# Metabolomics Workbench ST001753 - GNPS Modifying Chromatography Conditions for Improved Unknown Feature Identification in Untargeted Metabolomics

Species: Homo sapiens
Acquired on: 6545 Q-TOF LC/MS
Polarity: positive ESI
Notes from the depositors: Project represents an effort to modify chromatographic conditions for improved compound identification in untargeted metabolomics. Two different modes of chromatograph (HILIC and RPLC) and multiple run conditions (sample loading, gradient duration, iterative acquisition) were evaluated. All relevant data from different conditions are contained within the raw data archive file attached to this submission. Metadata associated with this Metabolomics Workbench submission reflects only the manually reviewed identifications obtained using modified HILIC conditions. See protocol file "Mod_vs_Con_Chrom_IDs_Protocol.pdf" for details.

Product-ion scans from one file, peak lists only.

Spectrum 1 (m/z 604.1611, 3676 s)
<peaks>
74.0970:71
123.0784:76
126.0208:42
362.2241:50
382.1143:63
383.1232:66
410.1117:45
484.1545:54
494.1381:51
495.1335:94
499.1388:185
512.1486:999
513.1509:183
517.1505:146
526.3264:61
558.1484:63
559.1718:69
563.1510:64
</peaks>

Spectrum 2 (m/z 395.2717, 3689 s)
<peaks>
46.0675:562
85.0283:999
95.0860:867
105.0697:798
127.1023:861
133.0996:899
135.1146:590
161.1320:832
163.0833:752
217.1924:652
231.1334:563
280.1273:595
313.2137:862
331.2541:791
349.1408:664
351.2465:607
377.2152:599
395.2752:920
</peaks>

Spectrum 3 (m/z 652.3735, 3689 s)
<peaks>
117.9583:33
156.0747:32
185.0908:32
190.1245:31
239.0726:27
273.9916:34
323.1456:44
351.2501:31
407.2382:38
430.1570:35
475.3413:118
476.3372:379
477.3540:77
556.2031:29
603.0546:41
606.1462:63
634.7515:22
652.3727:999
</peaks>

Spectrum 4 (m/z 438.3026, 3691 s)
<peaks>
55.0175:58
67.0530:42
81.0714:51
85.0279:53
105.0680:39
121.0639:43
133.0993:40
136.1174:37
145.1025:56
186.1337:39
217.1971:79
291.0616:45
321.1686:63
342.2436:41
349.2073:39
421.0803:49
421.2613:42
438.2996:999
</peaks>

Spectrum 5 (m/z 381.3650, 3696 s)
<peaks>
43.0187:16
57.0700:24
69.0691:17
71.0858:16
85.0287:999
93.0689:18
95.0851:21
105.0706:15
109.0997:23
123.0801:18
123.1148:16
147.0809:18
153.1549:24
211.2026:52
226.1300:15
303.9315:15
313.2366:134
381.3656:528
</peaks>

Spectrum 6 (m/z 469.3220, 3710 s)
<peaks>
100.1111:63
113.0610:52
195.1169:51
201.1621:37
213.1633:49
228.0115:45
241.1578:43
255.2057:38
256.1029:42
293.2394:61
337.2452:59
355.2613:999
356.2658:108
373.2697:300
414.2973:65
416.3038:47
452.2422:45
452.2728:63
</peaks>

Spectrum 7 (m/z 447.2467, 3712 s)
<peaks>
97.0630:103
99.0439:98
161.1301:57
164.0029:71
175.1469:54
211.1500:55
228.1424:99
259.1298:52
269.1855:53
298.2218:52
301.2110:74
358.1744:117
375.2613:109
393.2768:219
429.2275:286
429.2866:52
430.2351:59
447.2433:999
</peaks>

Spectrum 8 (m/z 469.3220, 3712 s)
<peaks>
76.0374:70
87.0791:63
113.0593:60
189.1628:75
213.1632:88
221.1500:77
241.1950:72
245.1467:63
293.2427:102
309.1618:82
319.2411:93
337.2452:112
355.2612:999
356.2629:143
373.2715:322
414.2993:68
416.2989:73
452.2711:158
</peaks>

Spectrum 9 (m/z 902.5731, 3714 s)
<peaks>
371.1605:54
414.2976:100
415.2980:96
417.3139:68
433.3098:131
435.3128:78
474.3002:87
494.2818:999
496.2795:86
652.1002:56
723.5746:68
780.3687:95
812.2408:85
844.1043:80
849.5466:76
853.2654:119
864.3394:99
902.5651:584
</peaks>

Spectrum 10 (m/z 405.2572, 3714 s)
<peaks>
42.0344:117
95.0880:104
122.9868:100
145.1012:106
151.1071:108
161.1295:140
183.0898:96
184.0299:113
185.1323:155
187.1488:101
217.1564:175
257.1121:154
302.2043:104
341.2418:156
347.2527:132
359.1559:173
387.2100:188
405.2585:999
</peaks>

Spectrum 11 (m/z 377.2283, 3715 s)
<peaks>
55.0546:98
61.0412:165
71.0855:147
120.9584:120
121.0986:130
143.0693:151
163.1482:184
167.1029:92
169.1005:128
205.1165:133
243.0804:159
301.2197:125
311.1633:112
313.2528:145
315.2264:88
323.2010:89
337.1653:105
377.2337:999
</peaks>

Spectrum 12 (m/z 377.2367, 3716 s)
<peaks>
79.0535:783
84.0437:667
93.0696:999
109.1005:833
109.1155:550
119.0861:898
143.0849:704
145.1012:761
147.1178:454
196.1370:833
215.1048:539
219.1740:475
224.0925:508
255.2092:483
267.0790:723
300.0263:646
334.2998:641
359.2678:475
</peaks>

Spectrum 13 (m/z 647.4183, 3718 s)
<peaks>
201.1259:61
241.1257:63
281.2239:89
283.2373:68
287.2326:64
381.3125:184
382.3177:855
399.3225:280
400.3278:999
401.3371:63
417.3268:60
418.3371:453
436.3433:88
471.2929:145
558.3495:104
576.3578:148
578.9750:81
594.3701:65
</peaks>

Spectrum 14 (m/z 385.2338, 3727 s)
<peaks>
79.0533:215
91.0542:436
93.0695:233
120.9638:294
123.1159:293
129.0562:293
141.9698:323
148.1174:249
173.0982:252
221.1523:322
285.0613:220
295.1837:218
299.1667:239
303.2513:267
315.2708:323
367.2261:262
368.2202:217
385.2355:999
</peaks>

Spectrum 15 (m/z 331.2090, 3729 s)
<peaks>
67.0544:608
71.0495:480
81.0696:999
82.0730:529
109.1013:657
117.0684:700
135.1171:443
145.0998:667
147.1178:648
155.0825:539
157.1004:745
161.1302:721
171.1129:679
185.1299:823
187.1457:443
201.1225:581
208.1196:574
215.1357:516
</peaks>

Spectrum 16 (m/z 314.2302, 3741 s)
<peaks>
43.0554:728
81.0329:696
81.0697:867
95.0840:999
97.0650:808
109.1012:706
127.1089:632
133.1003:649
165.1298:549
174.1002:756
175.1073:729
177.1299:646
193.0396:690
227.1415:740
243.1737:723
255.1104:566
261.1866:698
279.1792:620
</peaks>

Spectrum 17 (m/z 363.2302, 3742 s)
<peaks>
97.1011:511
105.0703:501
107.0845:646
121.0641:565
121.0991:519
123.1121:671
145.0979:581
151.1082:552
175.0183:640
211.1490:524
214.8557:524
239.1798:592
283.1654:820
301.1744:999
309.2149:582
317.2448:714
345.2378:954
354.1651:617
</peaks>

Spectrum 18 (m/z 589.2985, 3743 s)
<peaks>
141.0196:47
145.0983:48
162.1380:43
259.1226:36
297.1115:47
303.1690:40
305.0854:46
413.2607:104
426.1858:37
427.1819:33
469.1701:59
471.2084:32
513.7430:66
526.2089:42
536.1528:38
553.3168:72
571.3270:74
589.2954:999
</peaks>

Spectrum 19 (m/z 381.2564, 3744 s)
<peaks>
71.0848:236
81.0696:259
83.0860:463
90.9769:298
109.1007:266
123.1138:311
165.1639:194
195.0983:374
236.1324:256
248.0333:260
282.2274:190
309.1194:191
317.2378:293
318.2139:376
319.2188:291
327.2286:245
345.2378:291
381.2538:999
</peaks>

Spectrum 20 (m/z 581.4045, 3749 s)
<peaks>
57.0334:38
86.0972:36
91.0526:36
104.1061:182
146.9797:86
219.1727:999
220.1757:83
238.1135:40
289.1511:65
291.2050:147
299.1393:40
399.2513:115
451.8904:29
504.8057:28
523.2407:479
563.1547:27
563.2206:48
565.2092:24
</peaks>

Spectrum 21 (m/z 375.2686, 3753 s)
<peaks>
67.0533:388
95.0864:500
109.0635:405
113.9856:522
133.1007:734
149.1326:424
156.9875:605
190.1659:698
195.1101:482
217.1554:783
223.0939:489
294.2494:681
303.1243:999
321.2502:539
331.2270:722
339.2643:426
357.2267:495
357.2697:703
</peaks>

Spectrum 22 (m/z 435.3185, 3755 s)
<peaks>
76.0385:850
77.0373:378
85.0652:458
135.1133:261
152.1151:284
183.1352:246
203.1777:238
217.1917:505
218.0822:230
224.0781:244
296.1118:301
324.2768:767
325.9419:255
335.2383:222
342.2877:999
399.2502:383
417.2863:222
417.3207:810
</peaks>

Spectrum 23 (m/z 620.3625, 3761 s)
<peaks>
90.9768:95
155.0801:160
171.0993:144
227.1254:724
228.1302:86
243.9717:121
397.2211:778
398.2229:124
415.2307:999
444.2797:170
495.2906:165
520.1973:178
532.9666:144
549.2943:87
560.1801:93
567.3145:391
568.3133:157
585.3232:368
</peaks>

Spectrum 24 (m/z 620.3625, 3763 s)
<peaks>
121.0268:318
123.0797:258
137.0604:222
189.1604:314
227.1267:854
257.1899:248
295.1903:375
323.1806:335
379.2127:283
397.1197:236
397.2206:999
415.2293:814
498.1063:226
549.3026:331
567.3208:336
585.3170:343
601.2503:293
603.2075:301
</peaks>

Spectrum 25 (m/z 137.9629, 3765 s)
<peaks>
41.0404:284
41.0615:16
51.9420:143
63.9296:74
64.9782:217
68.0620:17
69.0356:84
81.9386:999
92.9829:159
96.9376:162
111.0645:119
</peaks>

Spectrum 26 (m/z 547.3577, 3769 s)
<peaks>
133.0852:61
152.0681:33
177.1136:44
183.0291:58
209.1292:30
226.0832:28
253.1599:30
319.2507:32
336.2053:24
353.2452:28
385.0922:24
444.1829:50
473.9938:27
516.1996:28
526.1351:31
529.1456:22
529.3545:25
547.3586:999
</peaks>

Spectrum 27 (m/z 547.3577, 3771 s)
<peaks>
219.1765:77
259.1704:42
263.1559:32
274.0803:54
275.1564:54
277.2149:50
287.1576:45
289.1699:38
294.1090:52
333.0239:34
344.1161:32
405.2604:57
447.2791:41
465.1368:39
467.1469:36
488.2542:30
529.1403:34
547.3581:999
</peaks>

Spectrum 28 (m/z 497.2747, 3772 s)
<peaks>
73.0658:76
103.0749:96
131.0668:82
131.0820:75
166.0826:92
183.0964:70
195.0968:67
217.0294:112
223.0890:85
283.1282:110
303.1150:76
317.0801:83
317.1422:65
321.2373:999
363.2412:63
400.1780:73
435.2239:89
479.2678:77
</peaks>

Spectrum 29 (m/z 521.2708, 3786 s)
<peaks>
70.0664:121
144.1438:168
199.0169:507
217.0304:516
243.1382:105
253.1024:82
259.1724:92
275.2712:161
289.2151:86
313.2495:89
327.2239:197
345.2377:999
349.0691:95
362.0033:86
414.2961:121
490.1089:203
504.2259:85
521.2703:677
</peaks>

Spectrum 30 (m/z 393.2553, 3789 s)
<peaks>
68.9974:128
79.0535:185
97.0635:148
107.0480:183
123.0747:97
123.1156:150
130.0756:106
195.1624:129
211.0910:105
212.1171:191
249.1401:100
263.1655:186
339.1708:134
340.2694:122
353.0381:115
361.1932:126
375.2463:114
393.2578:999
</peaks>

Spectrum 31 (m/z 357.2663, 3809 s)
<peaks>
72.0820:528
105.0685:396
121.1016:381
130.0481:377
147.1170:433
149.1328:438
161.1305:608
172.9851:472
175.1488:660
177.0868:498
189.1628:543
215.1429:416
221.1475:503
227.1750:375
272.1654:393
325.2190:474
339.2213:510
357.2693:999
</peaks>

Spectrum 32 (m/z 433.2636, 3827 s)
<peaks>
105.0692:329
120.0090:538
123.0774:382
162.0132:490
162.1347:791
163.0750:916
171.0824:335
209.1295:429
216.1431:406
241.1977:762
246.1106:355
254.1156:395
261.1427:999
305.1895:581
307.2129:489
369.1669:704
397.8192:469
416.3171:400
</peaks>

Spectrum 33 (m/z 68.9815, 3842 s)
<peaks>
41.0386:353
42.0346:999
65.9666:263
</peaks>

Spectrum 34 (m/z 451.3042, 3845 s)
<peaks>
69.0713:999
95.0853:609
107.0842:848
163.1139:542
165.0874:573
175.1478:600
191.1052:798
193.0832:529
205.0823:777
216.1810:544
221.1480:666
263.1396:546
265.1669:659
276.2015:713
295.2027:551
337.0955:611
401.2990:706
415.3038:795
</peaks>

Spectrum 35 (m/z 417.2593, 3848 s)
<peaks>
55.0178:90
58.9600:73
69.0318:100
98.1067:130
113.0609:108
245.1366:77
266.8987:89
273.2101:68
295.2195:75
330.1425:98
331.1982:86
347.1827:70
353.3022:125
373.2641:83
381.3157:88
382.2398:88
400.2152:76
417.2614:999
</peaks>

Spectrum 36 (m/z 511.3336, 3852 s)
<peaks>
81.0722:185
104.1074:431
181.1158:120
183.1021:101
184.0688:152
217.0231:117
237.1580:119
286.0936:90
290.1092:76
300.1414:96
335.2553:509
335.2786:227
367.2969:72
434.2646:82
453.1944:68
467.3494:71
503.3329:80
511.3357:999
</peaks>

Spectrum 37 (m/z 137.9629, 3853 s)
<peaks>
59.9279:144
67.0532:346
79.0535:149
81.0685:368
81.9375:999
81.9699:33
92.0509:370
95.0490:497
95.0909:18
105.0699:669
105.1088:28
110.0580:124
121.0985:315
123.0759:398
</peaks>

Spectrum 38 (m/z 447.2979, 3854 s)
<peaks>
76.0386:526
81.0699:528
83.0107:662
91.0543:503
107.0835:529
119.0845:999
121.0573:837
123.0427:515
147.1159:625
237.1567:515
250.0476:496
279.2229:599
287.2343:596
289.1780:613
297.1850:704
349.2285:501
385.0027:542
402.2076:595
</peaks>

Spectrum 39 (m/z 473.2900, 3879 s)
<peaks>
69.0704:182
109.1001:96
125.0963:146
135.1152:135
144.0969:100
166.0935:94
189.0888:109
229.0347:150
231.0285:95
260.1284:101
265.1536:101
289.1743:416
307.1867:999
428.2748:92
437.2946:105
441.7814:93
455.3069:376
455.3501:93
</peaks>

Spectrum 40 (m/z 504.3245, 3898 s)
<peaks>
69.0688:394
137.0959:413
166.1669:465
177.1633:703
193.1945:276
194.1933:393
243.1706:573
249.2529:853
250.2647:999
272.1751:344
327.2831:286
328.2881:296
353.2434:290
361.2468:372
367.2798:277
416.2794:350
445.2092:346
445.2587:726
</peaks>

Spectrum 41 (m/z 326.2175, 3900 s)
<peaks>
55.0554:469
67.0553:321
71.0494:289
81.0323:322
95.0850:608
101.0621:293
106.0731:354
109.1012:330
119.1120:291
141.0681:344
147.1148:350
169.0990:316
170.1032:375
198.1343:414
266.1995:445
278.1494:461
308.1579:525
326.2165:999
</peaks>

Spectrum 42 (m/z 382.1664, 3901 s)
<peaks>
163.1442:64
186.1379:67
201.1611:75
202.1658:54
267.1027:263
281.1345:84
287.0693:70
291.1761:53
293.1170:566
305.1191:98
319.2598:78
321.1107:55
323.1286:999
323.2328:57
324.1280:52
327.1446:84
341.1416:106
346.2395:78
</peaks>

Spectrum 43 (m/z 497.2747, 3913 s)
<peaks>
93.0688:76
96.9908:48
104.1097:35
129.0677:45
159.1093:37
181.0457:44
185.0740:72
199.0224:59
303.2665:88
321.2383:999
322.0541:37
322.2400:66
325.2878:44
345.2457:36
354.9936:62
429.2063:37
433.9124:38
497.2814:294
</peaks>

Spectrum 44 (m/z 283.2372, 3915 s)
<peaks>
55.0539:799
57.0702:818
67.0548:808
69.0696:993
71.0848:739
81.0701:980
83.0849:831
85.0638:559
89.0580:631
93.0705:659
97.0629:711
145.1015:891
155.0873:814
169.0988:891
195.1169:665
201.1616:725
213.1616:719
241.0949:999
</peaks>

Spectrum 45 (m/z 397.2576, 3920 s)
<peaks>
43.0170:518
45.0340:768
57.0697:548
81.0685:868
83.0861:960
85.0276:989
95.0505:642
95.0867:604
112.9894:688
187.1479:999
191.1443:580
193.1600:598
215.1774:519
227.1796:734
241.1987:660
351.2490:731
379.2125:679
379.2719:552
</peaks>

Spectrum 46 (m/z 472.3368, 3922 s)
<peaks>
95.0852:490
105.0702:772
123.0818:869
125.0173:653
157.0977:469
160.1172:508
173.0214:554
177.0526:535
177.1251:524
195.1151:595
213.1597:445
252.0897:596
283.2024:463
287.1573:646
321.1812:528
360.0314:637
383.1678:442
454.3304:999
</peaks>

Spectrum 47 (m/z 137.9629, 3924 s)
<peaks>
41.0383:303
55.9336:793
81.9364:667
93.0451:999
106.0055:54
108.0417:189
108.0825:984
109.9441:297
111.0375:477
</peaks>

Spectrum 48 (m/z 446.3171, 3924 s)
<peaks>
71.0861:473
121.1002:862
125.0596:755
157.0954:704
171.1140:512
192.1065:477
205.1205:490
262.1440:611
266.0722:541
271.1995:483
272.2054:761
276.1502:570
339.2662:946
393.2690:623
401.0872:695
428.2681:594
428.3149:500
446.3163:999
</peaks>

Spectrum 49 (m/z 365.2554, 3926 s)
<peaks>
95.0848:310
97.0643:575
105.0696:487
137.0401:323
170.9927:280
171.1149:319
205.1542:551
219.1349:338
223.1664:267
249.0857:262
272.8317:412
293.2327:280
319.2603:438
320.2633:321
325.1450:454
329.2466:439
347.1282:534
365.2572:999
</peaks>

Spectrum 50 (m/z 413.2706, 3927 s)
<peaks>
55.0544:98
60.0805:71
67.0537:66
69.0694:114
76.0387:64
121.1031:71
151.1111:108
159.1139:102
160.1195:82
165.0519:94
184.0700:103
209.1523:76
271.1997:94
297.2202:63
305.1671:99
313.2116:63
395.2979:100
413.2645:999
</peaks>

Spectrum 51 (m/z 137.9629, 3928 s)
<peaks>
64.9759:387
66.0394:102
78.0394:470
81.9366:401
82.0643:160
83.0839:447
83.1009:71
91.0525:75
92.0578:468
92.0826:58
93.0444:288
95.0918:121
96.0435:126
106.0033:859
110.0707:999
110.0943:659
120.0792:623
120.9242:228
</peaks>

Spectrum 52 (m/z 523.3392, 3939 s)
<peaks>
120.9648:157
121.0992:193
126.1250:149
173.1258:171
181.0242:174
184.0733:259
217.0314:352
233.0015:155
238.1540:190
252.0365:175
257.1586:220
290.1774:158
323.1880:220
347.2549:999
429.2893:155
487.3414:308
505.2640:167
505.3510:191
</peaks>

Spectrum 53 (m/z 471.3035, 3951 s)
<peaks>
60.0786:62
109.0626:60
127.1105:51
143.0836:77
156.0733:86
170.9934:124
180.0995:57
225.1392:55
237.1420:67
281.1494:61
287.2263:83
295.2566:63
305.2444:51
391.3203:80
428.2842:51
435.3128:75
453.2987:76
471.3003:999
</peaks>

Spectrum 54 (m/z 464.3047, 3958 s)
<peaks>
97.0102:61
114.0260:78
206.1230:90
208.0553:66
209.1505:108
211.1675:61
232.1444:87
259.1701:57
297.1246:107
334.2465:50
386.1794:45
389.2708:63
402.2994:65
411.2492:104
419.2766:65
429.3034:55
446.2859:68
464.3047:999
</peaks>

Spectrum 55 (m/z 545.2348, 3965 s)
<peaks>
197.1155:31
204.0666:52
261.1429:57
268.1176:63
289.1801:37
303.1870:34
307.1810:30
310.1863:58
313.1101:33
355.1907:53
367.2120:37
469.2934:56
487.1806:46
510.2916:64
527.3395:78
531.1888:35
533.0018:40
545.2332:999
</peaks>

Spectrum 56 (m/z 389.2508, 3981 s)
<peaks>
83.0856:902
97.0651:525
107.0839:649
132.0036:508
143.0819:714
150.9971:726
171.1154:539
175.1470:942
189.1092:999
239.1441:690
251.1779:578
255.2104:679
275.2025:537
313.2105:547
329.2368:596
331.2536:516
345.1441:589
347.2579:686
</peaks>

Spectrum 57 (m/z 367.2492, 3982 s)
<peaks>
43.0555:488
83.0857:920
84.0809:685
97.1008:861
109.0627:565
109.1011:800
121.0986:743
132.0900:444
149.0942:493
170.9916:999
209.1875:416
240.1606:558
293.1205:430
305.2369:526
307.1219:616
309.1498:667
313.2141:607
349.2340:456
</peaks>

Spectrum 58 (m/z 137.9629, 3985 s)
<peaks>
51.9405:97
55.0563:375
55.0818:12
55.9346:410
65.0367:54
73.0787:39
81.9367:999
91.0524:70
93.0353:207
95.0882:119
96.0911:102
109.9435:58
123.0745:390
123.1114:20
</peaks>

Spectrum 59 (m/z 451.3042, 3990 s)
<peaks>
69.0692:161
95.0723:109
111.1152:153
113.0590:135
144.0760:110
174.1374:207
177.9453:138
271.1664:90
275.0699:105
301.1750:114
361.1182:158
391.2757:204
398.2753:129
405.2910:144
416.2867:99
433.2901:96
433.3057:115
451.2995:999
</peaks>

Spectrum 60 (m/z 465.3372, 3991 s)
<peaks>
41.0387:516
46.0651:915
55.0190:639
83.0855:634
111.1180:817
128.0182:540
133.1006:884
139.1110:669
179.0712:769
189.0203:687
291.2292:868
309.2126:565
331.2597:549
367.2503:603
377.1035:608
419.2816:567
429.2614:589
429.2992:999
</peaks>

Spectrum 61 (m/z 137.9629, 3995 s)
<peaks>
55.0541:466
55.9342:87
67.0555:846
68.0374:142
71.9299:254
77.9433:232
81.9371:999
82.0643:96
95.0102:232
120.0064:387
121.0880:576
</peaks>

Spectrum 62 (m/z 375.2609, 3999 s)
<peaks>
57.0704:603
69.0690:947
76.0223:843
77.0058:886
79.0544:999
93.0690:586
97.1003:652
133.0647:859
159.0640:862
175.0711:581
177.0893:655
184.0715:577
185.0622:621
261.1736:556
278.0364:696
279.1086:583
334.1746:528
357.2755:998
</peaks>

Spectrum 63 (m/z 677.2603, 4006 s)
<peaks>
261.1311:250
283.1111:245
343.1638:381
456.2214:298
473.2285:300
501.3474:278
528.7387:296
534.5229:364
539.5755:408
543.2352:661
561.2527:743
573.2477:310
613.2686:287
645.3043:442
659.2496:999
659.4067:262
660.2417:341
677.2610:540
</peaks>

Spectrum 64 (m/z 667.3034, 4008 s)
<peaks>
60.0820:80
74.0986:87
323.1459:80
339.2450:67
364.9466:51
385.1348:80
389.2225:82
445.0963:54
491.2712:122
493.2598:51
500.1749:91
515.1954:106
516.2109:336
599.1659:51
603.2103:84
621.2247:91
649.4413:68
667.3051:999
</peaks>

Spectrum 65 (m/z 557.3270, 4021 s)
<peaks>
85.1025:87
86.0980:183
104.1072:669
121.0529:62
166.0904:51
184.0695:60
221.1519:48
273.9673:53
324.2975:43
381.2975:676
382.3044:75
389.1623:69
402.3011:45
431.2155:534
490.2876:999
498.2065:44
539.3555:44
557.3309:355
</peaks>

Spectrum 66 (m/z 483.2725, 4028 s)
<peaks>
90.9766:269
119.0845:31
135.1146:35
153.0875:30
191.1793:41
206.0510:30
274.2187:55
291.2319:43
372.2940:28
406.8383:29
412.2850:30
430.2933:35
437.2616:999
438.2671:62
440.3349:29
451.1677:59
465.2498:32
483.2718:140
</peaks>

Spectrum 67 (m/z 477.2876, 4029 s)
<peaks>
63.0654:38
113.0219:38
155.0329:43
173.0416:108
191.1053:70
287.1988:122
289.1788:43
335.2574:42
336.2596:272
395.2224:40
408.1704:71
410.1899:76
426.1803:56
428.1986:104
431.2449:999
432.2420:58
459.3008:108
460.1825:53
</peaks>

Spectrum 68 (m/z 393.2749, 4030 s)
<peaks>
43.0198:515
84.0827:703
121.1024:862
146.1039:619
157.0954:477
192.1431:500
207.1378:474
225.1625:516
252.2077:632
269.2218:460
302.0988:637
331.2590:451
339.2585:501
347.2925:475
357.2356:851
357.2772:989
375.2477:999
375.2775:494
</peaks>

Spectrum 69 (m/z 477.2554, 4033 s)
<peaks>
151.0731:95
155.0324:101
173.0452:127
191.1017:218
205.1226:196
287.2011:110
301.3111:94
318.0795:95
336.2596:308
396.2245:135
408.1719:135
410.1866:407
428.2033:203
431.2452:999
432.2489:99
459.3052:370
460.1845:180
477.2548:142
</peaks>

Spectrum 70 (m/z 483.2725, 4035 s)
<peaks>
90.9755:124
149.0947:106
165.1611:84
168.9899:172
239.1283:175
240.1891:90
259.1611:120
275.1984:102
335.1952:81
339.1785:97
357.1337:128
367.2225:165
383.2099:88
429.3294:126
437.2610:999
451.2677:128
465.2956:104
483.2783:434
</peaks>

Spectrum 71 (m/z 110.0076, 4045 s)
<peaks>
68.0600:455
68.0818:33
68.0924:17
68.9827:999
72.9364:208
80.0522:247
81.9360:252
92.0503:172
96.9869:82
</peaks>

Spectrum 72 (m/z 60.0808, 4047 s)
<peaks>
43.0185:269
44.0502:999
45.0578:420
60.0830:108
</peaks>

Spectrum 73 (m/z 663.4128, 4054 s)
<peaks>
115.9603:30
137.1319:22
201.1610:16
223.1004:30
307.1928:18
319.2189:19
333.1728:21
335.2184:54
351.1275:34
351.1834:999
352.1379:23
352.1864:86
375.1378:35
469.3645:22
487.3747:41
600.2820:22
627.3342:23
663.4130:980
</peaks>

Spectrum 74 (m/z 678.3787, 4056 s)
<peaks>
240.0948:33
264.0789:36
276.1227:56
279.1905:37
302.1280:32
302.1467:34
305.9709:47
318.1306:46
348.1358:102
349.1398:37
365.1503:35
366.1487:697
367.1549:999
383.1447:40
531.2742:36
660.3650:439
661.3745:77
678.3813:406
</peaks>
